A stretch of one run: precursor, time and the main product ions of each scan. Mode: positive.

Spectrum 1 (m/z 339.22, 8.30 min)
-----
"70.73","999"
"71.72","54"
"72.73","229"
"74.69","36"
"81.61","60"
"83.61","59"
"84.58","43"
"84.62","47"
"86.62","320"
"93.51","46"
"95.50","35"
"102.44","27"
"110.39","203"
"116.34","292"
"120.32","78"
"134.20","30"
"138.18","26"
"150.10","25"
"166.01","60"
"167.04","40"
"194.91","40"
"210.90","55"
"232.89","34"
"238.86","162"
"239.86","37"
"260.88","38"
"278.92","33"
"287.98","29"
-----

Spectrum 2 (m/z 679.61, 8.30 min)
-----
"70.73","999"
"72.73","145"
"84.58","61"
"86.62","185"
"98.48","111"
"101.46","69"
"102.44","91"
"110.39","88"
"115.37","79"
"120.32","296"
"126.25","58"
"136.20","45"
"155.09","41"
"202.91","41"
"214.91","32"
"216.89","43"
"216.91","142"
"228.91","61"
"242.88","43"
"243.87","52"
"244.87","172"
"245.87","36"
"259.88","33"
"342.21","32"
"431.02","72"
"475.59","99"
"529.45","115"
"679.61","130"
-----

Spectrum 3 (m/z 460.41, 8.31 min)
-----
"56.83","26"
"61.75","31"
"70.73","999"
"71.72","46"
"72.73","200"
"86.62","108"
"98.48","94"
"101.46","35"
"104.42","29"
"110.39","69"
"112.38","22"
"120.32","26"
"126.25","100"
"147.13","33"
"157.09","38"
"169.07","497"
"170.07","41"
"183.02","50"
"196.95","400"
"197.95","52"
"204.90","113"
"210.93","26"
"212.87","24"
"228.91","535"
"232.84","41"
"262.89","189"
"360.34","187"
"361.35","51"
-----

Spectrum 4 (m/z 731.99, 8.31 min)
-----
"70.73","999"
"72.73","112"
"84.62","43"
"86.62","362"
"110.39","41"
"125.28","52"
"144.18","117"
"167.03","49"
"169.07","75"
"183.02","74"
"183.98","58"
"185.03","44"
"200.93","74"
"202.91","50"
"210.93","46"
"211.88","109"
"228.91","76"
"243.87","138"
"244.86","45"
"283.91","71"
"284.97","49"
"285.97","250"
"286.97","52"
"315.06","80"
"422.94","93"
"498.96","224"
"499.99","49"
"516.24","147"
-----

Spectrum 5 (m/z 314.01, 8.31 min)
-----
"70.73","90"
"86.62","42"
"98.51","23"
"103.43","25"
"105.41","30"
"114.25","21"
"115.33","200"
"115.37","23"
"116.33","23"
"116.34","29"
"119.30","21"
"120.32","27"
"128.23","45"
"129.23","39"
"130.24","42"
"132.20","28"
"141.15","29"
"142.15","150"
"143.15","20"
"156.08","39"
"167.00","51"
"168.01","159"
"169.01","999"
"169.07","20"
"170.01","64"
"227.89","20"
"246.83","22"
"314.02","186"
-----

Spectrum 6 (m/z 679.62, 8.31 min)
-----
"70.73","999"
"72.73","108"
"83.61","43"
"86.62","214"
"98.48","91"
"110.39","118"
"115.37","73"
"116.34","59"
"120.32","270"
"121.32","55"
"126.25","112"
"207.86","46"
"210.93","55"
"214.91","72"
"216.90","217"
"217.91","42"
"225.87","47"
"228.91","54"
"229.86","59"
"242.88","44"
"243.87","41"
"244.87","194"
"326.15","46"
"431.03","79"
"529.45","209"
"530.48","55"
"679.61","221"
"679.64","50"
-----

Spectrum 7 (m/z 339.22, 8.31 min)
-----
"53.84","28"
"70.73","999"
"71.72","46"
"72.73","117"
"74.69","37"
"81.61","31"
"82.61","65"
"83.61","75"
"84.58","67"
"84.62","30"
"86.62","285"
"95.50","41"
"110.39","197"
"116.34","284"
"120.32","97"
"121.27","39"
"166.01","41"
"166.05","20"
"167.04","49"
"192.93","16"
"194.92","72"
"210.90","37"
"221.85","20"
"228.91","21"
"238.86","121"
"260.88","21"
"278.93","16"
"308.03","17"
-----

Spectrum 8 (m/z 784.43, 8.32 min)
-----
"70.73","254"
"71.72","12"
"84.58","32"
"86.62","108"
"88.54","45"
"91.53","18"
"119.30","22"
"136.20","297"
"137.20","35"
"184.95","24"
"196.95","140"
"197.95","18"
"202.91","999"
"203.91","99"
"206.90","12"
"224.88","33"
"229.86","34"
"340.17","113"
"341.18","21"
"366.36","41"
"383.52","90"
"384.53","21"
"411.78","259"
"412.79","48"
"548.76","40"
"549.78","14"
"577.28","42"
"578.31","17"
-----

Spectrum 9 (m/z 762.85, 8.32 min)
-----
"70.73","999"
"71.72","43"
"72.73","37"
"86.62","652"
"87.61","36"
"110.34","50"
"125.28","71"
"139.19","35"
"157.06","67"
"167.03","161"
"183.97","79"
"194.90","41"
"202.87","45"
"211.88","656"
"212.88","74"
"228.91","813"
"229.91","71"
"238.88","49"
"309.01","48"
"316.04","55"
"343.23","43"
"413.81","57"
"441.16","571"
"442.18","121"
"512.11","43"
"529.42","76"
"745.34","50"
"746.37","37"
-----

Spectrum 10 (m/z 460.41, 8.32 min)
-----
"55.85","16"
"61.75","18"
"70.73","999"
"71.72","31"
"72.73","139"
"84.62","17"
"86.62","25"
"98.48","67"
"104.42","17"
"110.39","27"
"116.34","14"
"120.32","20"
"126.25","31"
"132.25","12"
"141.23","25"
"153.16","14"
"157.09","13"
"166.03","12"
"169.07","180"
"170.06","37"
"194.94","14"
"196.95","183"
"197.95","13"
"204.90","28"
"228.91","84"
"262.89","148"
"360.34","188"
"361.35","36"
-----

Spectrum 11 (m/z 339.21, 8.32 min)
-----
"56.83","100"
"70.73","999"
"71.72","39"
"72.73","139"
"81.61","36"
"83.61","122"
"84.58","90"
"86.62","428"
"93.51","68"
"95.50","79"
"98.48","38"
"110.39","377"
"116.34","509"
"117.34","61"
"120.32","45"
"130.23","48"
"138.18","54"
"150.10","42"
"166.01","71"
"167.04","95"
"178.02","29"
"194.91","95"
"195.91","63"
"196.95","50"
"210.90","77"
"221.85","53"
"238.86","180"
"239.86","45"
-----

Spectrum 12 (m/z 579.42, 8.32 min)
-----
"70.73","999"
"71.72","37"
"72.73","45"
"83.61","36"
"84.58","61"
"86.62","124"
"104.42","38"
"110.39","493"
"116.34","114"
"120.32","61"
"155.10","56"
"178.03","97"
"183.02","151"
"210.93","150"
"222.91","142"
"225.87","49"
"228.91","140"
"229.87","36"
"243.87","37"
"244.85","268"
"245.86","43"
"250.89","199"
"265.88","59"
"326.15","84"
"437.09","50"
"462.46","39"
"535.55","50"
"579.42","83"
-----

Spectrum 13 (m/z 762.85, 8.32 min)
-----
"70.73","819"
"71.72","31"
"86.62","614"
"87.61","39"
"122.29","24"
"125.28","67"
"157.06","70"
"167.02","146"
"174.98","39"
"183.02","24"
"183.97","107"
"194.90","66"
"202.87","40"
"211.88","894"
"212.88","88"
"228.91","999"
"229.91","130"
"238.88","45"
"309.01","39"
"316.04","67"
"413.82","25"
"441.16","485"
"442.18","97"
"529.42","78"
"530.44","28"
"628.38","26"
"745.34","34"
"762.86","76"
-----

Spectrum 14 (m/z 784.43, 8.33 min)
-----
"70.69","25"
"70.73","634"
"84.58","82"
"86.62","201"
"87.61","24"
"88.54","116"
"91.53","28"
"119.30","101"
"129.24","30"
"136.20","531"
"137.20","66"
"141.16","26"
"186.93","24"
"196.95","386"
"197.95","30"
"202.91","999"
"203.91","131"
"224.88","50"
"229.86","36"
"340.17","134"
"341.18","30"
"366.36","66"
"383.52","118"
"384.53","30"
"411.78","336"
"412.79","70"
"548.76","47"
"577.28","55"
-----

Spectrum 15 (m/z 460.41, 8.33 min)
-----
"55.84","13"
"56.83","13"
"70.73","999"
"71.72","44"
"72.73","162"
"73.72","13"
"84.58","13"
"86.62","47"
"98.48","142"
"99.47","17"
"110.39","26"
"120.32","15"
"126.25","66"
"129.28","13"
"141.23","16"
"157.09","14"
"169.07","283"
"170.07","25"
"194.94","13"
"196.95","183"
"197.95","24"
"204.90","19"
"222.92","15"
"228.91","72"
"262.89","165"
"263.89","31"
"360.34","233"
"361.35","54"
-----

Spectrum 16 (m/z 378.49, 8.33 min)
-----
"60.79","137"
"69.74","34"
"70.69","29"
"70.73","999"
"71.72","42"
"72.73","17"
"81.60","16"
"84.58","21"
"86.62","348"
"87.57","53"
"87.61","29"
"88.54","13"
"110.34","14"
"115.33","28"
"115.37","14"
"125.27","32"
"157.06","51"
"167.02","89"
"174.98","42"
"183.02","15"
"183.97","55"
"194.90","32"
"200.93","22"
"202.87","34"
"211.88","77"
"228.91","80"
"263.89","13"
"309.01","24"
-----

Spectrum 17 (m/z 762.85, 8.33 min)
-----
"70.73","451"
"86.62","359"
"115.33","21"
"115.37","21"
"125.28","54"
"139.19","24"
"150.09","28"
"157.06","56"
"167.02","99"
"174.98","31"
"183.98","131"
"194.90","46"
"202.87","49"
"211.88","998"
"212.88","87"
"228.91","999"
"229.91","112"
"238.88","40"
"309.01","42"
"316.04","77"
"343.23","20"
"413.81","23"
"441.16","315"
"442.18","65"
"529.42","59"
"555.97","21"
"745.34","27"
"762.85","61"
-----

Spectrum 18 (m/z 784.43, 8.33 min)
-----
"70.73","365"
"84.58","46"
"86.62","200"
"88.54","63"
"91.53","35"
"119.30","36"
"129.24","27"
"136.20","397"
"137.20","23"
"141.16","17"
"159.06","19"
"184.96","16"
"196.95","248"
"197.95","34"
"202.91","999"
"203.91","72"
"224.88","40"
"229.86","24"
"340.17","132"
"341.18","29"
"366.36","26"
"383.52","73"
"384.53","17"
"411.78","278"
"412.79","54"
"413.80","16"
"548.76","40"
"577.28","43"
-----

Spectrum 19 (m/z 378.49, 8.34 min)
-----
"60.79","105"
"69.74","27"
"70.69","22"
"70.73","999"
"71.72","41"
"84.58","22"
"86.62","458"
"87.57","37"
"87.61","24"
"110.34","12"
"115.33","28"
"115.37","46"
"120.32","17"
"125.27","60"
"157.06","58"
"167.03","92"
"174.98","37"
"183.02","15"
"183.98","69"
"184.97","13"
"194.90","21"
"200.93","25"
"202.87","44"
"211.88","95"
"228.91","85"
"238.89","12"
"299.95","12"
"309.01","24"
-----

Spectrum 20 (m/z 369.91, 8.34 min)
-----
"55.84","83"
"56.83","122"
"69.74","99"
"70.73","999"
"72.73","111"
"84.62","130"
"86.62","345"
"86.62","108"
"87.61","136"
"106.42","63"
"110.39","137"
"111.35","66"
"115.33","71"
"116.34","146"
"120.32","108"
"138.18","62"
"143.20","71"
"166.03","60"
"180.97","82"
"182.97","63"
"182.98","102"
"183.02","102"
"188.98","71"
"202.87","103"
"202.90","59"
"210.89","60"
"211.88","125"
"220.89","82"
-----

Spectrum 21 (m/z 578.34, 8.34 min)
-----
"70.73","999"
"71.72","61"
"74.69","58"
"84.58","98"
"110.39","501"
"116.34","101"
"120.32","78"
"147.13","75"
"148.11","61"
"155.10","130"
"178.02","140"
"210.93","104"
"216.90","101"
"222.92","61"
"228.91","76"
"243.87","46"
"244.85","448"
"245.86","93"
"248.84","71"
"250.89","129"
"265.88","49"
"275.42","49"
"326.15","115"
"331.14","62"
"380.00","62"
"437.09","85"
"462.46","103"
"490.80","68"
-----

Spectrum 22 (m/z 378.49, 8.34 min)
-----
"60.79","138"
"69.74","28"
"70.69","23"
"70.73","999"
"71.72","43"
"72.73","16"
"86.62","570"
"87.57","46"
"87.61","25"
"88.54","15"
"115.33","31"
"115.37","50"
"125.28","35"
"131.24","14"
"132.26","20"
"139.19","15"
"157.06","50"
"167.03","111"
"174.98","44"
"183.02","21"
"183.98","83"
"194.90","35"
"200.93","22"
"202.87","46"
"211.88","122"
"212.88","17"
"228.91","128"
"309.01","25"
-----

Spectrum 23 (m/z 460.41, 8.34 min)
-----
"55.84","21"
"70.73","999"
"71.72","31"
"72.73","160"
"73.72","11"
"86.62","16"
"98.48","80"
"99.47","11"
"120.32","21"
"126.25","43"
"141.23","14"
"169.07","323"
"170.07","25"
"196.95","218"
"197.95","13"
"228.90","15"
"262.89","165"
"263.89","19"
"293.99","11"
"360.34","222"
"361.35","50"
"460.41","16"
-----

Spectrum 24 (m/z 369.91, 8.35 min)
-----
"56.83","118"
"60.79","67"
"70.73","999"
"72.73","169"
"82.61","91"
"84.58","94"
"86.62","440"
"87.57","65"
"96.52","64"
"110.39","236"
"111.39","60"
"116.34","213"
"128.25","72"
"130.23","92"
"132.23","60"
"142.14","73"
"144.65","65"
"150.10","70"
"153.12","63"
"156.08","100"
"166.03","77"
"181.01","68"
"197.96","56"
"210.85","64"
"213.89","58"
"226.86","59"
"250.89","61"
"360.34","56"
-----

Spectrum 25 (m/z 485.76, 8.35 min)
-----
"70.73","999"
"71.72","123"
"72.73","67"
"84.58","138"
"84.62","123"
"86.62","279"
"110.39","48"
"116.34","39"
"120.32","125"
"127.28","112"
"130.25","42"
"147.13","67"
"147.17","77"
"148.17","33"
"155.09","171"
"183.02","97"
"184.95","35"
"196.95","38"
"197.94","33"
"216.90","328"
"225.88","46"
"244.87","41"
"251.88","75"
"261.89","62"
"337.22","154"
"359.33","115"
"360.35","34"
"365.40","70"
-----

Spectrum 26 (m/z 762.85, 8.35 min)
-----
"70.73","402"
"86.62","290"
"87.57","16"
"115.33","21"
"125.28","49"
"157.06","50"
"167.02","86"
"174.98","35"
"183.97","96"
"194.90","31"
"202.87","33"
"211.88","932"
"212.88","88"
"228.91","999"
"229.91","102"
"238.88","34"
"309.01","30"
"316.04","80"
"325.12","16"
"343.23","34"
"413.82","21"
"423.94","16"
"441.16","280"
"442.18","62"
"529.42","33"
"555.97","16"
"745.34","32"
"762.85","61"
-----

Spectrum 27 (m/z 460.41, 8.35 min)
-----
"55.84","10"
"70.73","999"
"71.72","48"
"72.73","142"
"86.62","22"
"98.48","76"
"120.32","19"
"126.25","55"
"141.23","13"
"169.07","250"
"170.06","23"
"194.94","19"
"196.95","191"
"197.95","18"
"228.91","14"
"262.89","169"
"263.89","18"
"360.34","205"
"361.35","28"
-----

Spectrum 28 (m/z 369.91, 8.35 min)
-----
"55.84","55"
"57.83","48"
"60.79","74"
"69.74","49"
"70.73","999"
"72.72","156"
"84.62","73"
"86.62","474"
"93.51","56"
"98.51","62"
"100.47","58"
"110.35","63"
"110.39","162"
"116.34","132"
"129.28","55"
"130.25","64"
"154.13","49"
"155.13","46"
"157.05","52"
"166.03","61"
"167.03","55"
"177.00","46"
"209.91","48"
"211.89","49"
"213.91","50"
"230.92","49"
"252.87","47"
"326.02","48"
-----

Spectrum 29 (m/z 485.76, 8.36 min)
-----
"70.73","999"
"71.72","47"
"72.72","42"
"84.58","62"
"84.62","180"
"86.62","105"
"98.48","34"
"102.44","33"
"110.39","56"
"120.32","49"
"127.28","57"
"129.28","34"
"130.23","32"
"130.25","34"
"147.13","47"
"147.17","38"
"155.09","83"
"183.02","88"
"216.90","287"
"244.87","57"
"251.88","47"
"261.89","62"
"262.89","42"
"337.22","76"
"359.33","122"
"360.34","46"
"362.37","33"
"365.40","88"
-----

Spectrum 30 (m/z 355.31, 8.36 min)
-----
"70.73","999"
"71.72","65"
"72.73","195"
"74.65","77"
"84.58","79"
"86.62","107"
"94.49","49"
"103.43","74"
"110.39","175"
"111.37","68"
"116.34","128"
"129.28","55"
"130.23","80"
"135.18","51"
"136.20","55"
"138.18","52"
"146.12","70"
"146.14","53"
"158.05","57"
"166.01","55"
"169.03","42"
"187.93","43"
"190.93","44"
"201.93","39"
"205.89","39"
"220.87","64"
"238.85","45"
"259.39","57"
-----

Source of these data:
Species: Pseudomonas aeruginosa
Instrument: timsTOF Pro
Study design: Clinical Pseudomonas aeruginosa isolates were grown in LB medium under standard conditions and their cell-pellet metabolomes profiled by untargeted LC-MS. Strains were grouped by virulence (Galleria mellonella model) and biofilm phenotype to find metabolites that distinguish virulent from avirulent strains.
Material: bacterial cell pellet
Extract: methanol
Method: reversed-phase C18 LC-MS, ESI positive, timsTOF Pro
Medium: LB medium
Time: grown to OD600 about 2
Strain: isolate MHH16050
Project: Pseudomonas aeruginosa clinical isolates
